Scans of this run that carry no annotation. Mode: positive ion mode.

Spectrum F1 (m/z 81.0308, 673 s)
63.007	37
64.014	9
64.986	3
65.994	100

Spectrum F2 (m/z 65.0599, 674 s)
54.979	97
58.596	88
60.770	100

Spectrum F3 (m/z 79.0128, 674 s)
61.011	34
62.019	8
62.990	4
63.998	100

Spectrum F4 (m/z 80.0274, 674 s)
53.039	1
62.010	8
62.014	22
62.990	1
63.018	2
63.022	5
63.998	35
64.997	23
65.001	29
80.025	100

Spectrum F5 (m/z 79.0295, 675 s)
61.011	34
62.019	8
62.990	3
63.998	100

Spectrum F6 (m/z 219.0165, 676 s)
61.011	2
116.966	3
130.982	8
144.998	28
159.013	100
173.029	11
176.970	3
205.001	3
219.017	11

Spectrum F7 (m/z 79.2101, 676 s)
61.011	34
62.019	9
62.990	3
63.998	100

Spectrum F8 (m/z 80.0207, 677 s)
53.039	1
62.010	8
62.014	21
62.990	1
63.018	2
63.022	5
63.998	34
64.997	23
65.001	28
80.021	37
80.025	100

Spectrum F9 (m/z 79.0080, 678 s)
61.011	34
62.019	8
62.990	4
63.998	100

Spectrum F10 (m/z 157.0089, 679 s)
91.054	2
92.058	3
119.069	69
120.076	100
129.028	3
157.010	82

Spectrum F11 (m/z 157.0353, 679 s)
91.054	2
92.058	3
119.069	71
120.076	100
129.028	3

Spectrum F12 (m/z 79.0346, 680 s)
61.011	34
62.019	8
62.990	3
63.998	100

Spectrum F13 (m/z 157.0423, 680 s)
91.054	1
92.058	1
119.069	24
120.076	35
129.028	1
157.042	100

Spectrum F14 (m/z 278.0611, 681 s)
128.071	3
154.042	3
184.076	100
218.095	2
244.271	2
245.935	5
260.092	4
260.128	3
260.164	3

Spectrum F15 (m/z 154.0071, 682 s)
91.054	4
118.065	67
119.073	100

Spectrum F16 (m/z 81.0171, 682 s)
63.007	22
64.014	5
64.986	2
65.994	63
81.017	100

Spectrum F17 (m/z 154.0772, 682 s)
91.054	4
118.065	68
119.073	100

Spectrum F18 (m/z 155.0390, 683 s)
91.054	2
92.058	4
119.069	68
120.076	100
127.031	3

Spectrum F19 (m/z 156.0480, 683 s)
91.054	4
118.065	68
119.073	100

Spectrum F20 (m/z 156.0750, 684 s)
91.054	4
118.065	69
119.073	100

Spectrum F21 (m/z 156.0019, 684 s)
91.054	4
118.065	68
119.073	100

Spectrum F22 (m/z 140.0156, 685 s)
92.058	4
95.049	2
102.042	2
103.050	60
104.058	13
113.015	6
120.053	6
130.048	15
140.016	100

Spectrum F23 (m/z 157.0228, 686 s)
91.054	3
92.058	4
119.069	69
120.076	100
129.028	3

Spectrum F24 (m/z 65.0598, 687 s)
50.785	100
52.821	94

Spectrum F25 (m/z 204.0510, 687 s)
156.039	100
157.042	24
158.046	75
167.007	2
169.014	5
187.023	5
190.050	4
204.050	7

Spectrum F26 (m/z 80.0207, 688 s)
53.039	1
62.010	8
62.014	22
62.990	1
63.018	2
63.022	5
63.998	36
64.997	24
65.001	30
80.022	38
80.025	100

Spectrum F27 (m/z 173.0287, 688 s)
95.049	5
111.044	2
113.015	35
116.966	2
130.982	4
141.010	100
144.998	4
155.070	2
156.998	3
159.013	45
173.029	4

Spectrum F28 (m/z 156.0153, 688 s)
91.054	4
118.065	67
119.073	100

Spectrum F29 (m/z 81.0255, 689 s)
63.007	35
64.014	8
64.986	4
65.994	100

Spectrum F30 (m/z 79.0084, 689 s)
61.011	34
62.019	8
62.990	4
63.998	100

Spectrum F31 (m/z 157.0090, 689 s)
91.054	2
92.058	2
119.035	1
119.069	43
120.076	61
129.028	2
157.010	100

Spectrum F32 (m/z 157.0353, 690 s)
91.054	2
92.058	3
119.069	70
120.076	100
129.028	3

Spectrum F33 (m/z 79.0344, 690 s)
61.011	33
62.019	9
62.990	4
63.998	100

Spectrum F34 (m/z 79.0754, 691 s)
61.011	33
62.019	9
62.990	4
63.998	100

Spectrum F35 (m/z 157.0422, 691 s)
91.054	1
92.058	1
119.035	1
119.069	24
120.076	35
129.028	1
157.042	100

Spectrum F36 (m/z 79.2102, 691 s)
61.011	34
62.019	8
62.990	4
63.998	100

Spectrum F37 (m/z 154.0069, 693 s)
91.054	4
118.065	69
119.073	100

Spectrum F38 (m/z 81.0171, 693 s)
63.007	22
64.014	5
64.986	2
65.994	61
81.017	100

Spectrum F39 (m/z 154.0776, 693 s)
91.054	4
118.065	70
119.073	100
154.077	2

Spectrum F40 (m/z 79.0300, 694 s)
61.011	34
62.019	8
62.990	4
63.998	100

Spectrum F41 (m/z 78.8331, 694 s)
61.011	34
62.019	8
62.990	3
63.998	100

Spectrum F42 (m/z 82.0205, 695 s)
62.014	1
64.010	20
64.986	1
65.018	4
65.994	31
66.997	27
80.058	1
82.021	100

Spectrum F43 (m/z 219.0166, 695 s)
61.011	2
116.966	3
130.982	7
144.998	27
159.013	100
173.029	11
205.001	3
219.017	13

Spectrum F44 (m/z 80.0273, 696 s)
53.039	1
62.010	8
62.014	21
62.990	1
63.018	2
63.022	5
63.998	35
64.997	23
65.001	29
80.025	100

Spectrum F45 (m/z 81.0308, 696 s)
63.007	36
64.014	9
64.986	4
65.994	100

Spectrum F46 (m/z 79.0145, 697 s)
61.011	35
62.019	8
62.990	4
63.998	100

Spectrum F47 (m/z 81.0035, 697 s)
63.007	36
64.014	8
64.986	4
65.994	100

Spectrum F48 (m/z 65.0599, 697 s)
56.161	100
56.955	96
58.849	86

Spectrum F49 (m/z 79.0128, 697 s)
61.011	35
62.019	8
62.990	4
63.998	100

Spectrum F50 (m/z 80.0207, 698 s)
53.039	1
62.010	8
62.014	21
62.990	1
63.018	2
63.022	5
63.998	34
64.997	23
65.001	29
80.021	38
80.025	100

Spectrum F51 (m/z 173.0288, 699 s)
111.044	4
116.966	5
130.982	9
141.010	5
144.998	9
155.070	4
156.998	6
159.013	100
173.029	11

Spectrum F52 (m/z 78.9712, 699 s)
61.011	34
62.019	8
62.990	4
63.998	100

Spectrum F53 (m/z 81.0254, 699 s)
63.007	36
64.014	8
64.986	4
65.994	100

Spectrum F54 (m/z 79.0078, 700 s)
61.011	34
62.019	9
62.990	4
63.998	100

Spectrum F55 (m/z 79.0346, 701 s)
61.011	34
62.019	8
62.990	4
63.998	100

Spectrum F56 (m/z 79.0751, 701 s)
61.011	34
62.019	8
62.990	3
63.998	100

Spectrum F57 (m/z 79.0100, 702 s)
61.011	33
62.019	8
62.990	4
63.998	100

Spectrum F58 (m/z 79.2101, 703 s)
61.011	34
62.019	8
62.990	4
63.998	100

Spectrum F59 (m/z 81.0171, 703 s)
63.007	22
64.014	5
64.986	2
65.994	59
81.017	100

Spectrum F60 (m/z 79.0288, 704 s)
61.011	34
62.019	9
62.990	4
63.998	100

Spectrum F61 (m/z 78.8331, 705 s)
61.011	34
62.019	8
62.990	4
63.998	100

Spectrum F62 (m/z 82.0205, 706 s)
62.014	1
64.010	20
64.986	1
65.018	5
65.994	31
66.997	26
82.021	100

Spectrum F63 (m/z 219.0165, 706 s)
61.011	2
116.966	3
130.982	7
144.998	28
159.013	100
173.029	11
176.970	2
205.001	3
219.017	12

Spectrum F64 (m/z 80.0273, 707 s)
53.039	1
62.010	8
62.014	21
62.990	1
63.018	2
63.022	5
63.998	35
64.997	23
65.001	29
80.025	100

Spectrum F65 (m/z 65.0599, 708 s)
51.694	85
54.415	90
59.185	95
62.564	100

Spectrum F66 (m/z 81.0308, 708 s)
63.007	36
64.014	9
64.986	4
65.994	100

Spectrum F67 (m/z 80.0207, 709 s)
53.039	1
62.010	8
62.014	22
62.990	1
63.018	2
63.022	5
63.998	36
64.997	24
65.001	31
80.022	37
80.025	100

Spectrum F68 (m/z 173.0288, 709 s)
101.060	2
111.044	5
116.966	6
129.055	2
130.982	9
141.010	4
144.998	9
155.070	5
156.998	6
159.013	100
173.029	12

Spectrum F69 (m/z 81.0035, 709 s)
63.007	36
64.014	9
64.986	4
65.994	100

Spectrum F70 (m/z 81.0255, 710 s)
63.007	35
64.014	8
64.986	4
65.994	100

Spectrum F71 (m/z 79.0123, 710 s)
61.011	34
62.019	8
62.990	4
63.998	100

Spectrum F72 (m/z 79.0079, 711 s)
61.011	33
62.019	8
62.990	3
63.998	100

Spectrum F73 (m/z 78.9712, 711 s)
61.011	35
62.019	8
62.990	3
63.998	100

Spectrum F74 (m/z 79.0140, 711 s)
61.011	33
62.019	8
62.990	3
63.998	100

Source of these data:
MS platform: Q Exactive HF
Preparation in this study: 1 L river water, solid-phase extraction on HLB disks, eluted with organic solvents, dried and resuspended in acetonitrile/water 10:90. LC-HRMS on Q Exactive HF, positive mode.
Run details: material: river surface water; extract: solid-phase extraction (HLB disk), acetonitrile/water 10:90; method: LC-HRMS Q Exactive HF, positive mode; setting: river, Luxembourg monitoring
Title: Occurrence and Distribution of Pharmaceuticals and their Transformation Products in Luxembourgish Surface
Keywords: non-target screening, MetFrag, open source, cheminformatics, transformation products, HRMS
